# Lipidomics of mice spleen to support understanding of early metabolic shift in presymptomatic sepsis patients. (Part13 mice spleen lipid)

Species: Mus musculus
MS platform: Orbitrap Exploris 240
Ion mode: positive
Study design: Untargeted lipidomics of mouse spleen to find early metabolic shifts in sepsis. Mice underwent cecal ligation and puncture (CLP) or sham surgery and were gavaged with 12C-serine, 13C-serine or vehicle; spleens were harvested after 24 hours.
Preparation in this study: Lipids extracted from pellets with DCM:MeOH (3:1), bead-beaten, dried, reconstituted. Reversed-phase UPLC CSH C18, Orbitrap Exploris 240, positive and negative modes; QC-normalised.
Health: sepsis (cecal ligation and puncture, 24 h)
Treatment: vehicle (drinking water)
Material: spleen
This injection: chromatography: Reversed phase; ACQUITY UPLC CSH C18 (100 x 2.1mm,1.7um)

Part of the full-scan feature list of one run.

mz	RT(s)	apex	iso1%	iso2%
810.719	792	1.0e6	-	-
268.331	792	1.0e6	-	-
862.629	792	9.6e5	-	-
227.451	792	8.9e5	-	-
268.580	792	8.4e5	-	-
526.431	792	7.6e5	-	-
1134.253	792	1.9e6	-	-
779.575	792	1.2e6	78	-
778.575	792	1.0e6	-	-
776.068	792	1.0e6	100	-
810.598	792	8.5e5	-	-
814.470	792	7.0e5	-	-
817.604	792	6.7e5	-	-
1026.283	793	1.9e6	-	-
790.583	793	1.8e6	-	-
792.584	793	1.7e6	-	-
787.204	793	9.5e5	-	-
830.611	793	9.4e5	-	-
820.601	793	8.6e5	-	-
850.670	793	7.2e5	-	-
825.106	793	7.1e5	-	-
812.848	793	6.9e5	-	-
750.557	793	6.1e5	-	-
818.227	793	5.9e5	-	-
641.511	794	1.9e6	-	-
1059.257	794	1.6e6	-	-
768.554	794	1.5e6	-	-
1058.255	794	1.0e6	-	-
876.303	794	1.0e6	85	73
657.486	794	9.7e5	-	-
832.611	794	9.0e5	-	-
770.565	794	8.4e5	-	-
799.711	794	8.4e5	-	-
796.212	794	8.0e5	-	-
825.229	794	7.3e5	-	-
817.852	794	6.7e5	-	-
624.236	794	2.0e6	65	41
781.580	794	8.8e5	-	-
1061.254	794	6.5e5	-	-
730.540	794	6.1e5	-	-
788.831	794	5.8e5	-	-
819.978	794	5.7e5	-	-
835.258	794	5.5e5	-	-
752.558	794	4.3e5	-	-
618.583	795	7.9e5	-	-
834.255	795	6.4e5	-	-
640.563	795	6.2e5	-	-
1125.832	795	5.8e5	-	-
827.108	795	5.6e5	-	-
869.643	795	5.4e5	-	-
839.867	795	5.1e5	-	-
808.845	795	4.8e5	-	-
803.341	795	4.7e5	-	-
783.202	795	4.6e5	-	-
766.573	796	8.2e5	-	-
1337.868	796	5.8e5	-	-
816.223	796	5.3e5	-	-
766.341	796	4.9e5	-	-
795.961	796	4.5e5	-	-
808.971	796	3.8e5	-	-
540.447	796	3.0e5	-	-
780.591	796	1.4e6	-	-
756.562	796	6.3e5	-	-
836.251	796	5.6e5	-	-
823.478	796	5.6e5	-	-
821.605	796	5.6e5	-	-
814.224	796	5.3e5	-	-
777.948	796	4.9e5	-	-
854.128	796	4.6e5	80	-
809.094	796	4.6e5	-	-
765.064	796	4.5e5	-	-
915.676	796	4.5e5	-	-
732.543	796	4.4e5	-	-
745.105	796	4.2e5	-	-
828.983	796	3.6e5	-	-
496.421	796	3.3e5	-	-
758.058	796	3.2e5	-	-
839.992	796	2.7e5	-	-
796.585	797	8.2e5	-	-
790.702	797	7.0e5	-	-
812.348	797	6.9e5	-	-
763.007	797	6.6e5	-	-
1140.595	797	6.3e5	-	-
892.660	797	6.0e5	-	-
835.990	797	5.9e5	-	-
826.859	797	5.5e5	-	-
769.456	797	5.4e5	-	-
780.795	797	5.0e5	-	-
836.115	797	4.7e5	138	-
1140.342	797	4.6e5	-	-
788.956	797	4.5e5	-	-
856.128	797	4.1e5	-	-
810.346	797	4.0e5	-	-
916.085	797	4.0e5	-	-
696.650	797	4.0e5	-	-
797.964	797	3.8e5	-	-
769.677	797	3.7e5	-	-
779.457	797	3.4e5	-	-
946.691	797	3.1e5	-	-
948.694	797	2.9e5	-	-
813.685	798	1.9e6	50	-
775.254	798	1.8e6	-	-
773.653	798	1.5e6	48	-
785.582	798	8.4e5	-	-
822.603	798	8.4e5	-	-
777.249	798	6.7e5	-	-
1297.344	798	6.6e5	103	60
807.218	798	6.3e5	-	-
843.620	798	6.2e5	-	-
814.349	798	6.2e5	160	-
990.239	798	5.8e5	-	-
769.347	798	5.7e5	-	-
812.472	798	5.6e5	-	-
854.377	798	5.4e5	-	-
848.619	798	5.3e5	-	-
757.893	798	5.3e5	-	-
762.895	798	5.2e5	-	-
817.725	798	5.1e5	-	-
834.116	798	5.0e5	-	-
748.551	798	4.8e5	-	-
771.122	798	4.8e5	-	-
767.899	798	4.5e5	-	-
769.568	798	4.2e5	-	-
771.347	798	4.0e5	-	-
850.872	798	3.8e5	-	-
843.495	798	3.8e5	-	-
1296.343	798	3.7e5	-	-
843.371	798	3.6e5	-	-
870.762	798	3.5e5	-	-
835.866	798	3.5e5	111	-
771.568	798	3.2e5	-	-
838.616	798	3.2e5	-	-
1096.810	798	2.8e5	-	-
775.908	798	9.1e5	155	-
839.616	798	8.7e5	-	-
811.600	798	7.0e5	-	-
859.630	798	6.9e5	-	-
774.456	798	6.3e5	-	-
800.144	798	6.2e5	-	-
761.225	798	6.1e5	143	-
797.713	798	5.6e5	-	-
766.236	798	5.4e5	-	-
808.261	798	5.4e5	-	-
832.490	798	5.2e5	-	-
837.991	798	5.1e5	-	-
823.353	798	5.1e5	-	-
777.686	798	5.1e5	-	-
782.355	798	5.1e5	-	-
852.625	798	5.0e5	-	-
850.502	798	4.9e5	-	-
796.337	798	4.6e5	-	-
756.897	798	4.5e5	-	-
865.636	798	4.5e5	-	-
785.917	798	4.4e5	-	-
785.079	798	4.4e5	-	-
764.455	798	4.3e5	-	-
764.676	798	4.2e5	-	-
822.823	798	4.0e5	-	-
749.998	798	4.0e5	-	-
859.756	798	4.0e5	-	-
797.030	798	3.6e5	-	-
754.307	798	3.6e5	-	-
727.538	798	3.4e5	-	-
870.513	798	3.3e5	-	-
939.304	798	3.2e5	-	-
921.677	798	3.0e5	-	-
806.599	799	9.6e5	-	-
772.579	799	9.2e5	-	-
777.574	799	8.8e5	-	-
846.625	799	7.2e5	-	-
776.617	799	6.5e5	-	-
812.223	799	6.2e5	-	-
754.890	799	6.0e5	-	-
834.238	799	5.7e5	-	-
751.557	799	5.7e5	-	-
808.475	799	5.5e5	-	-
770.902	799	5.4e5	-	-
766.119	799	5.4e5	-	-
777.460	799	5.3e5	-	-
801.467	799	5.3e5	-	-
772.683	799	5.2e5	-	-
776.015	799	5.1e5	-	-
1154.853	799	5.1e5	-	-
774.071	799	5.0e5	-	-
839.742	799	5.0e5	-	-
857.753	799	5.0e5	-	-
779.129	799	4.8e5	-	-
788.799	799	4.8e5	-	-
749.887	799	4.6e5	-	-
824.984	799	4.3e5	-	-
787.134	799	4.1e5	-	-
828.732	799	4.0e5	-	-
841.494	799	4.0e5	-	-
1169.362	799	3.8e5	-	-
799.466	799	3.7e5	-	-
809.929	799	3.0e5	-	-
837.738	799	2.8e5	-	-
801.590	800	1.1e6	-	-
824.653	800	8.9e5	55	-
782.242	800	6.8e5	95	-
